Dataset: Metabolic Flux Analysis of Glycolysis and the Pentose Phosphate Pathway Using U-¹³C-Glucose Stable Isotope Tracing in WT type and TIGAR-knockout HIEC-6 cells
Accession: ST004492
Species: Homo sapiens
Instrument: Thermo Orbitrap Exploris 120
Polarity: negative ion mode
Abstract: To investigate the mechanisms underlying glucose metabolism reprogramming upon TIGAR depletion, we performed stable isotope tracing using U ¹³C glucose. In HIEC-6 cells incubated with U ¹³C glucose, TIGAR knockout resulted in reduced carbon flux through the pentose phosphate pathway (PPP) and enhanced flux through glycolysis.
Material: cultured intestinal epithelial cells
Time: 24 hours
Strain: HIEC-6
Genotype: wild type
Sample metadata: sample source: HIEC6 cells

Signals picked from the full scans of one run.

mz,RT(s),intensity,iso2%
158.9391,220,7.7e5,-
173.0568,220,6.1e5,-
269.0794,220,4.7e5,-
112.9856,220,3.6e5,-
211.0726,220,2.2e5,-
226.0833,220,2.1e5,-
275.1079,220,2.1e5,-
333.9507,222,3.6e5,-
112.9225,222,3.2e5,-
352.9448,222,1.6e6,22
254.9679,222,8.6e5,-
548.8990,222,4.0e5,-
431.9276,222,2.8e5,-
434.9479,222,2.0e5,-
113.0244,222,1.5e6,-
141.0171,222,1.4e6,3
450.9219,222,9.8e5,-
646.8759,222,4.0e5,44
882.7650,222,2.0e5,-
88.0395,222,2.0e5,-
624.8289,222,1.9e5,-
132.9464,222,8.7e5,-
100.0306,222,6.9e5,-
686.8110,222,3.5e5,57
134.0361,223,2.9e5,-
167.0657,223,1.9e6,-
85.0295,223,1.1e6,-
136.0518,223,9.6e5,-
101.0244,223,9.3e5,51
76.0396,223,8.9e5,-
87.0272,223,7.0e5,-
183.0606,223,6.2e5,-
161.0455,223,5.0e5,-
158.9890,223,4.8e5,-
77.0155,223,4.0e5,-
154.0623,223,4.0e5,-
131.0445,223,3.8e5,-
588.8340,223,3.0e5,41
784.7881,223,2.6e5,-
744.8531,223,2.5e5,-
452.9198,223,2.5e5,-
74.9998,223,2.3e5,-
177.9594,223,2.2e5,-
95.0138,223,2.1e5,-
108.0294,223,1.9e5,-
71.0139,223,1.8e6,13
149.0551,223,1.3e6,-
90.0188,223,1.1e6,-
173.0568,223,6.6e5,6
91.0311,223,3.2e5,-
102.0463,223,3.0e5,-
87.0087,223,2.9e5,-
371.1597,223,2.7e5,-
143.0350,223,2.7e5,-
131.0350,223,2.4e5,-
113.0245,223,1.7e6,-
119.0350,223,6.4e5,22
117.0378,223,3.0e5,-
389.0852,223,3.0e5,-
395.1053,224,5.0e5,-
132.9464,224,6.9e5,-
116.0717,224,4.4e5,-
311.0977,224,2.3e5,-
286.1039,224,2.0e5,-
379.1455,225,1.9e6,3
373.1254,225,1.2e6,-
317.1178,225,7.3e5,-
378.1492,225,4.8e5,-
86.0069,225,4.0e5,-
372.1290,225,3.1e5,-
313.1044,225,2.7e5,-
195.0437,225,2.4e5,-
367.1053,225,2.2e5,-
316.1214,225,1.9e5,-
89.0430,225,6.7e5,-
83.0251,225,1.9e5,-
141.0169,225,1.8e6,-
74.0243,225,8.9e5,-
334.0910,225,4.6e5,-
86.0247,225,4.0e5,-
86.0070,226,9.0e5,-
85.0043,226,5.0e5,-
70.9835,226,8.7e5,-
159.9392,226,3.9e5,-
114.9493,226,3.7e5,-
98.0247,226,3.3e5,-
136.8917,226,4.6e5,-
163.8403,226,3.7e5,-
165.8373,226,3.1e5,-
334.9780,227,3.3e5,-
230.0105,227,2.0e5,-
319.0040,227,2.7e5,-
86.0070,227,6.1e5,-
162.8425,227,1.9e5,-
98.9491,227,4.6e5,-
205.9660,227,1.9e5,-
108.9020,228,2.5e5,-
194.9058,228,1.8e6,-
89.0244,228,7.1e5,-
92.9280,229,3.3e5,-
